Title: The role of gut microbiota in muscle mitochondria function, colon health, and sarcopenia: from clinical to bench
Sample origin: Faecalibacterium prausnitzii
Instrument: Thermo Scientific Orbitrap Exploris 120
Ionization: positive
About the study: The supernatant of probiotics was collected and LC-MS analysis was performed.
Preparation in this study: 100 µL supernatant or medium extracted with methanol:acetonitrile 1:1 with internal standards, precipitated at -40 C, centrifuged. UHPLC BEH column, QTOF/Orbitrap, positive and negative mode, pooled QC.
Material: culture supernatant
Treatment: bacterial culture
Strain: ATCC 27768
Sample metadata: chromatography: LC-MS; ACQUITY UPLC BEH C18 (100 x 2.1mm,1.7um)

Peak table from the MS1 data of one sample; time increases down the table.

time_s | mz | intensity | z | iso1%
198 | 459.3 | 1.6e6 | 1 | 27
198 | 435.2 | 1.5e6 | - | -
198 | 497.2 | 1.1e6 | - | -
198 | 261.1 | 7.7e5 | - | -
198 | 783.3 | 6.7e5 | - | -
198 | 417.2 | 6.6e5 | - | -
198 | 736.9 | 6.4e5 | - | -
198 | 383.2 | 5.6e5 | - | -
198 | 438.2 | 5.0e5 | - | -
198 | 382.2 | 4.5e5 | - | -
198 | 384.2 | 3.9e5 | - | -
198 | 550.3 | 3.6e5 | - | -
198 | 388.2 | 3.5e5 | - | -
198 | 378.2 | 3.4e5 | - | -
198 | 810.0 | 3.2e5 | - | -
198 | 555.4 | 3.1e5 | - | -
198 | 393.1 | 3.1e5 | - | -
198 | 671.4 | 2.7e5 | - | -
198 | 554.3 | 2.6e5 | - | -
198 | 346.2 | 2.5e6 | 1 | 14
198 | 168.1 | 2.1e6 | - | -
198 | 775.4 | 1.2e6 | - | -
198 | 130.1 | 9.2e5 | - | -
198 | 124.1 | 8.6e5 | - | -
198 | 518.2 | 7.1e5 | - | -
198 | 102.1 | 6.2e5 | - | -
198 | 285.1 | 6.2e5 | - | -
198 | 834.4 | 5.7e5 | - | -
198 | 128.1 | 5.2e5 | - | -
198 | 549.8 | 4.2e5 | - | -
198 | 599.3 | 4.0e5 | - | -
198 | 265.1 | 3.9e5 | - | -
198 | 112.1 | 3.4e5 | - | -
199 | 329.2 | 3.2e6 | 1 | 15
199 | 241.1 | 1.7e6 | - | -
199 | 174.1 | 1.2e6 | - | -
199 | 194.1 | 1.2e6 | - | -
199 | 524.2 | 1.2e6 | - | -
199 | 240.1 | 1.1e6 | - | -
199 | 478.2 | 1.1e6 | - | -
